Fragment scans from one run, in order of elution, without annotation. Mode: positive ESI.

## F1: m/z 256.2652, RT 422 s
strong (>30%): 256.2634
weak (<5%): 83.0514 88.0744 102.0893 105.0684 115.0756 118.0844 172.1688 199.1446 201.2021 214.2522 215.2504 240.7553 247.1715

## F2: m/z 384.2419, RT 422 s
strong (>30%): 75.0246 109.1026 119.0856 121.0664 141.0638 149.1358 179.1874 193.1293 301.2855 347.1271 368.3171 373.0487 376.4449 382.3399

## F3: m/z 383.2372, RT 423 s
strong (>30%): 383.2402
medium (5-30%): 81.0718 97.0648 111.0358 121.1020 138.1263 143.0787 163.1467 263.2366 334.3513 342.3128 363.3530 381.2624 381.3303

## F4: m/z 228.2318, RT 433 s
strong (>30%): 228.2344
medium (5-30%): 116.1065 148.0827 167.1114
weak (<5%): 173.1109 204.9666 211.1077

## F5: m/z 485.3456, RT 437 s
strong (>30%): 485.3465
medium (5-30%): 102.0545 133.0885 145.0948 154.9792 197.1616 228.2314 345.2455 436.8519 482.4003 483.4008
weak (<5%): 180.9960 425.3676 483.3637

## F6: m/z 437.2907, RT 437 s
strong (>30%): 437.2842
medium (5-30%): 98.9839 157.1070 161.1307 177.1123 269.2556 269.2972 375.2804 377.2699 392.7456 429.3045 435.1461 435.2926 435.3604

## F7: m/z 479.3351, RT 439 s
strong (>30%): 479.3335
medium (5-30%): 89.0591
weak (<5%): 98.9778 125.1280 134.0873 141.1647 206.1147 217.1082 221.1369 284.2723 331.1905 371.3646 477.3356 477.4046

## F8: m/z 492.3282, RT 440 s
strong (>30%): 283.2640
medium (5-30%): 89.0598 133.0874 171.1425 177.1113 188.1040 239.2386 284.2678
weak (<5%): 121.1021 144.0764 199.1690 297.2518 473.3709 489.3013

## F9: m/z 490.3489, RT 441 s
strong (>30%): 283.2632
medium (5-30%): 133.0850 239.2351 284.2670 488.2972 488.8004
weak (<5%): 87.0444 89.0580 95.0848 166.1034 171.1378 283.1779 285.2768 377.2178

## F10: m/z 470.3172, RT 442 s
strong (>30%): 283.2626
medium (5-30%): 97.1034 133.0850 144.0806 177.1131 239.2372 284.2642 333.1977 470.3159
weak (<5%): 81.0714 89.0582 135.1130 138.1357 200.9863

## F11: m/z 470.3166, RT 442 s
strong (>30%): 283.2624
medium (5-30%): 89.0593 133.0849 239.2395 284.2663 470.3170
weak (<5%): 81.0681 95.0861 177.1119 188.1028 210.1182 377.2158 467.2863 467.5408

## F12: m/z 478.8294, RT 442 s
strong (>30%): 283.2631
medium (5-30%): 89.0588 133.0867 177.1134 284.2684
weak (<5%): 85.1011 95.0856 109.0977 232.1293 239.2439 255.2333 333.1965 375.1939 470.3154

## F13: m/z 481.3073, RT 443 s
strong (>30%): 283.2638 481.3080
medium (5-30%): 89.0594 133.0851 284.2676
weak (<5%): 80.0535 85.1010 87.0418 99.1178 177.1137 188.1068 221.1413 239.2333 478.2929

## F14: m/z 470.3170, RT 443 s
strong (>30%): 283.2643
medium (5-30%): 89.0589 95.0842 133.0848 221.1402 239.2386 284.2668 470.3215
weak (<5%): 81.0675 83.0838 85.1010 166.0894 177.1158 467.5479

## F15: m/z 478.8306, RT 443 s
strong (>30%): 283.2643
medium (5-30%): 177.1163 239.2377 255.2308 284.2694
weak (<5%): 89.0574 98.9886 109.1008 188.1066 199.1713 232.1320 360.7047 470.8276 478.8306

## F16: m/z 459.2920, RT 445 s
strong (>30%): 283.2632 459.2961
medium (5-30%): 89.0616 171.1404 177.0910 199.1709 218.1004 234.9527 284.2641 457.3487
weak (<5%): 239.2368 298.1796 353.2136 436.3076

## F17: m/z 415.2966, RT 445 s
strong (>30%): 89.0588 133.0865 283.2639
medium (5-30%): 95.0863 137.1322 150.0653 177.1178 179.1293 190.0944 237.2279 284.2656 325.1457 412.7693 413.2619

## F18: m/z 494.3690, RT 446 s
strong (>30%): 255.2299
medium (5-30%): 87.0415 89.0580 98.9836 117.0612 133.0872 213.0662 251.1998 256.2371 258.0783 283.1797 283.2592 478.4161 491.4247

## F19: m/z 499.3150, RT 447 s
strong (>30%): 87.0441 114.0538 121.1049 133.0833 149.0970 199.1671 374.3024 381.2919 441.3250 446.2037 478.4031 496.3564 496.5597 497.3398

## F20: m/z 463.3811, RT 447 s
strong (>30%): 165.0918 427.3566
medium (5-30%): 137.0980 151.0768 166.0946 177.0887 187.1549 191.1081 203.1125 205.1197 283.2549 428.3607 429.3614 461.3927

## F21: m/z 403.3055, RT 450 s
strong (>30%): 283.2636
medium (5-30%): 120.0818 166.0852 284.2664
weak (<5%): 103.0575 121.0842 163.1472 167.0956 219.2171 255.2463 285.2719 300.1662 352.7026 401.2977

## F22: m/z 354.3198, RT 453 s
strong (>30%): 131.0883 313.2931 331.3042 332.3065 354.3176
medium (5-30%): 77.0059 90.0546 93.0355 95.0166 97.0990 147.0832 311.2773 314.2930 349.3164

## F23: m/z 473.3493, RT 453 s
strong (>30%): 283.2645
medium (5-30%): 89.0607 98.9829 109.0995 124.1126 227.1967 284.2638 299.2589 309.2739 431.3543 470.3245 471.3296 473.3445
weak (<5%): 258.9999

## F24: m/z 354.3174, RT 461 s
strong (>30%): 95.0138 313.2905 331.3052 332.3080 354.3192
medium (5-30%): 83.0851 113.0800 117.0705 131.0887 147.0850 149.0968 296.2940 349.3229 352.2865

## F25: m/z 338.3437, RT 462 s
strong (>30%): 338.3434
medium (5-30%): 84.0891 95.0887 107.0889 113.1345 138.8210 138.8623 142.0804 166.1699 178.1403 182.1439 268.2661 320.2615 320.2997

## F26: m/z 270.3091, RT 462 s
strong (>30%): 81.0662 83.0830 85.1046 142.9699 158.1876 165.0902 193.1576 268.7724
medium (5-30%): 212.1126

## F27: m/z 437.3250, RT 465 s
strong (>30%): 437.3241
medium (5-30%): 98.9830
weak (<5%): 113.1335 132.0456 160.0773 221.1414 242.2860 335.1126 394.3465 404.1162 434.9851 435.2590 435.3195 435.3521

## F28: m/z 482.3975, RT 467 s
strong (>30%): 464.3920 482.3986
medium (5-30%): 465.3979
weak (<5%): 97.1035 132.1019 160.0618 254.2863 296.2135 336.2340 359.2101 396.3506 435.3923 466.4062 480.5552

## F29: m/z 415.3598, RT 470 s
strong (>30%): 151.0751 191.1069
medium (5-30%): 119.0868 152.0801 309.2813 310.2820
weak (<5%): 107.0835 133.0362 205.1244 239.2348 249.1854 331.2780 373.3300 413.3254

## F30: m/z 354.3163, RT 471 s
strong (>30%): 313.2909 331.3034 332.3072 354.3164
medium (5-30%): 75.0251 77.0070 95.0153 117.0726 131.0871 135.0837 147.0835 310.3118 314.2985 333.3079

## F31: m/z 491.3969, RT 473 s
strong (>30%): 171.1357 297.2778 311.2961
medium (5-30%): 133.0855 177.1124 199.1684 227.1965 298.2871 312.2956 321.1265 377.1866 404.2922 489.3126 489.4449

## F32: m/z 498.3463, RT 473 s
strong (>30%): 311.2949
medium (5-30%): 89.0599 133.0868 155.1021 221.1440 312.2984 495.3253 495.8277 498.3514
weak (<5%): 87.0428 177.1095 496.3680 496.3958 496.4196

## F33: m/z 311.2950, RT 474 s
strong (>30%): 311.2917
medium (5-30%): 77.0057 79.0129 81.0703 83.0852 85.1012 137.1292 143.0108 181.1964 209.1105 250.2260 270.3129 291.1711 291.2813

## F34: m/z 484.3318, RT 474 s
strong (>30%): 311.2936 464.3858 482.3972
medium (5-30%): 133.0880 251.1603 267.2698 312.3020 313.2868 435.3822 465.4003 466.3896 481.2664 481.5479 482.3540

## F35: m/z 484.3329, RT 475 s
strong (>30%): 311.2962 482.3994
medium (5-30%): 89.0590 166.0912 177.1097 210.1218 267.2733 312.2994 313.3068 464.3911 465.3914 481.2737
weak (<5%): 232.1335 481.8189

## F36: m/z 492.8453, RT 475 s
strong (>30%): 311.2975
medium (5-30%): 89.0603 133.0863 177.1111 312.2994
weak (<5%): 83.0859 111.1235 124.0787 155.0969 196.0918 199.1701 221.1391 267.2674 309.1959

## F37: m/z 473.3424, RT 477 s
strong (>30%): 311.2945 312.2953
medium (5-30%): 89.0592 133.0851 177.1104 313.3062 471.3313 471.3786
weak (<5%): 97.1013 109.1000 117.0879 123.1217 134.0886 221.1348

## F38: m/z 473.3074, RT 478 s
strong (>30%): 311.2950 312.2989 473.3114
medium (5-30%): 89.0564 90.0662 146.1278 177.1083 184.9618 220.2218 243.1593 265.1649 268.2691 397.2477 471.3295

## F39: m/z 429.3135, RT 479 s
strong (>30%): 311.2939
medium (5-30%): 89.0578 97.0987 133.0871 153.0697 171.1392 177.0858 183.0792 187.1492 265.1639 312.2990 411.3643 412.3687 427.3015

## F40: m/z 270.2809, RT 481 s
strong (>30%): 270.2823
medium (5-30%): 125.1302 252.2600
weak (<5%): 175.0924

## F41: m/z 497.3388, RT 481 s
strong (>30%): 497.3448
medium (5-30%): 494.5667 495.5702
weak (<5%): 80.0576 121.1071 124.0725 155.0106 223.1439 318.0551 359.0407 431.7582 454.4151 478.4005 495.2951

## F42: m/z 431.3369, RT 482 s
strong (>30%): 311.2951 312.2984
medium (5-30%): 120.0814 166.0863 313.3040
weak (<5%): 85.1006 116.9922 119.0696 140.0814 147.0669 215.0021 229.0029 267.2769 283.2630

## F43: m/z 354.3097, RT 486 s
strong (>30%): 331.3034
medium (5-30%): 95.0166 97.1015 101.0404 117.0722 131.0884 135.0865 147.1143 149.0992 295.2814 313.2930 314.2892 332.3077 351.3130

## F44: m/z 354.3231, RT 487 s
strong (>30%): 331.3024 354.3201
medium (5-30%): 75.0263 77.0059 95.0158 111.1172 141.1666 145.1059 149.1001 295.2073 311.2953 313.2941 314.2959 332.3078

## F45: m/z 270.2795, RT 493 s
strong (>30%): 270.2818
medium (5-30%): 84.0794
weak (<5%): 85.0818 97.1018 136.1136 140.9076 171.0797 225.1611 253.1534

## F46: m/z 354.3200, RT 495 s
strong (>30%): 313.2950 331.3049 354.3211
medium (5-30%): 77.0039 93.0368 95.0159 99.0617 113.0778 117.0727 131.0889 332.3080 338.3362 349.3140 352.3541

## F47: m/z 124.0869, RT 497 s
strong (>30%): 124.0870
medium (5-30%): 124.0390
weak (<5%): 123.0930

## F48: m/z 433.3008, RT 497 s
strong (>30%): 98.9834 433.3011
medium (5-30%): 141.0697 178.9994 195.0013 196.9894 197.0141 213.0067 214.9827 215.9853 229.0023 267.1021 267.1718 305.1630

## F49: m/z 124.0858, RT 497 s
strong (>30%): 124.0872
medium (5-30%): 124.0395 124.1213

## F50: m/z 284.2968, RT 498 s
strong (>30%): 284.2975
medium (5-30%): 85.1003 89.0584 98.0366 116.1116 123.9525 154.0876 155.0829 180.1862 209.1561 211.1703 214.2104 239.1740 282.2447

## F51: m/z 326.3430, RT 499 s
strong (>30%): 326.3393
medium (5-30%): 87.0415 125.0969 157.0474 157.1003 228.8921 284.2909 287.3237 324.3357
weak (<5%): 119.0466 242.9270 282.2867 293.2820 310.3027

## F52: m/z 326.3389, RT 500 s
strong (>30%): 326.3426
medium (5-30%): 88.0753 95.0861 122.1046 125.0033 135.1160 165.0877 182.9162 213.1808 228.2247 233.0316 281.1667 324.2500 324.3276

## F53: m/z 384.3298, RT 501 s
strong (>30%): 338.3378 384.3271
medium (5-30%): 95.0869 117.0877 121.0998 134.1034 182.1083 197.0758 216.1479 223.2082 229.1980 325.2198 341.1986 382.3101

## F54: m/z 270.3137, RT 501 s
strong (>30%): 270.3174
medium (5-30%): 86.1006 213.1235 252.2406 253.2127 253.2789

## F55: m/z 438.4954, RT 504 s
strong (>30%): 98.9838
medium (5-30%): 95.0834 116.9957 163.1457 175.1457 204.1570 271.0147 295.2573 304.2112 319.1883 339.0645 367.3186 379.2374 436.3419

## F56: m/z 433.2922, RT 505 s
strong (>30%): 98.9842 433.2983
medium (5-30%): 116.9918 179.0020 182.9975 191.1054 197.0127 198.9890 210.9730 213.0088 214.0060 215.0055 229.0018 267.0956

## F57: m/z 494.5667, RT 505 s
strong (>30%): 494.5656
medium (5-30%): 113.1348 121.0171 155.0109 157.1235 177.1105 186.1229 209.0559 249.1001 255.2327 267.1699 351.2106 363.8970 492.5395

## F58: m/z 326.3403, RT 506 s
strong (>30%): 284.2961 326.3428
medium (5-30%): 324.3289
weak (<5%): 125.0953 185.2101 211.0931 215.2172 262.0186 278.2247 278.2847 280.2662 285.2955 286.2782 310.3098

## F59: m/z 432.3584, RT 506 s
strong (>30%): 98.9835 179.0057 191.1072 213.0058 432.3592
medium (5-30%): 176.9857 189.0908 194.9964 197.0160 201.0054 229.0050 247.0115 301.0813 414.3518

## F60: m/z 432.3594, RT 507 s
strong (>30%): 98.9843 191.1060 192.1087 432.3587
medium (5-30%): 151.0749 164.0834 189.0904 194.9964 196.9741 197.0103 203.1046 213.0076 214.9856 311.2955

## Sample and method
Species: Homo sapiens
Acquired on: maXis impact HD
Study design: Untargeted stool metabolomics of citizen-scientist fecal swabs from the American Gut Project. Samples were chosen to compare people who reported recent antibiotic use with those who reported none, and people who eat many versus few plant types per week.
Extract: 90% ethanol-water
Material: stool (fecal swab)
Method: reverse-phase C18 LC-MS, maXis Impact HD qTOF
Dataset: American Gut Phase 1 - Metabolomics
